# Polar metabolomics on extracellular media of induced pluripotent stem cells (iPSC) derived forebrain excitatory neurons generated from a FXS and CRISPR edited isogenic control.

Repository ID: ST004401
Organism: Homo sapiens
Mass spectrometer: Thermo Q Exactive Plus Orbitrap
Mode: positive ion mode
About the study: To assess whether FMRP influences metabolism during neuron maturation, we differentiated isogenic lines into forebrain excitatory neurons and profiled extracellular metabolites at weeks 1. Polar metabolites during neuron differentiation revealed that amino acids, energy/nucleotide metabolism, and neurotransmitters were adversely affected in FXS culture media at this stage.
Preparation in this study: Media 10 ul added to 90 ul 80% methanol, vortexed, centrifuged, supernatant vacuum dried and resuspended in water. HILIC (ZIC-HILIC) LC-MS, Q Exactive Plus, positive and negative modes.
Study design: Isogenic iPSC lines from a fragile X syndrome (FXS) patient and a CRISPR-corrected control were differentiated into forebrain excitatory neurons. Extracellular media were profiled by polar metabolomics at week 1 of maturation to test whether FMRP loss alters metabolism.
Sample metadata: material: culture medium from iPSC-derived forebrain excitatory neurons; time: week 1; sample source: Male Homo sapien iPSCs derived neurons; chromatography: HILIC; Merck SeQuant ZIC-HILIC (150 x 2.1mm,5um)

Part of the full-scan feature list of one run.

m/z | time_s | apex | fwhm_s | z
171.117 | 628 | 2.5e4 | 12 | -
267.118 | 629 | 1.1e5 | 32 | -
182.092 | 629 | 2.8e4 | 64 | -
187.144 | 629 | 2.2e4 | 19 | -
464.129 | 631 | 7.8e4 | 13 | -
212.105 | 631 | 3.9e4 | 19 | -
194.940 | 631 | 2.7e4 | 13 | -
164.107 | 631 | 2.7e4 | 10 | -
113.091 | 631 | 2.6e4 | 22 | -
442.147 | 632 | 2.9e5 | 13 | 1
295.094 | 632 | 1.3e5 | 13 | 1
120.972 | 632 | 9.7e4 | 54 | -
120.056 | 632 | 3.6e4 | 92 | -
263.146 | 632 | 3.2e4 | 17 | -
203.183 | 632 | 2.7e4 | 16 | -
147.055 | 632 | 2.3e4 | 16 | -
290.034 | 632 | 2.2e4 | 15 | -
154.948 | 632 | 2.1e4 | 16 | -
274.056 | 632 | 2.1e4 | 26 | -
149.023 | 634 | 2.6e5 | 22 | -
162.929 | 634 | 8.0e4 | 54 | -
233.124 | 634 | 5.4e4 | 26 | -
156.084 | 634 | 4.7e4 | 28 | -
156.981 | 634 | 4.5e4 | 25 | -
222.920 | 634 | 4.5e4 | 47 | -
156.102 | 634 | 4.5e4 | 47 | -
175.090 | 634 | 3.3e4 | 125 | -
184.073 | 634 | 2.9e4 | 22 | -
223.954 | 635 | 5.5e4 | 48 | -
239.932 | 635 | 4.3e4 | 47 | -
166.098 | 635 | 3.5e4 | 150 | -
345.127 | 635 | 3.0e4 | 19 | -
242.175 | 635 | 2.6e4 | 9 | -
158.093 | 635 | 2.0e4 | 20 | -
168.946 | 637 | 3.8e4 | 25 | -
219.989 | 637 | 3.0e4 | 22 | -
111.044 | 637 | 3.0e4 | 31 | -
164.930 | 638 | 1.2e5 | 42 | -
118.083 | 638 | 6.5e4 | 10 | -
275.091 | 638 | 3.0e4 | 26 | -
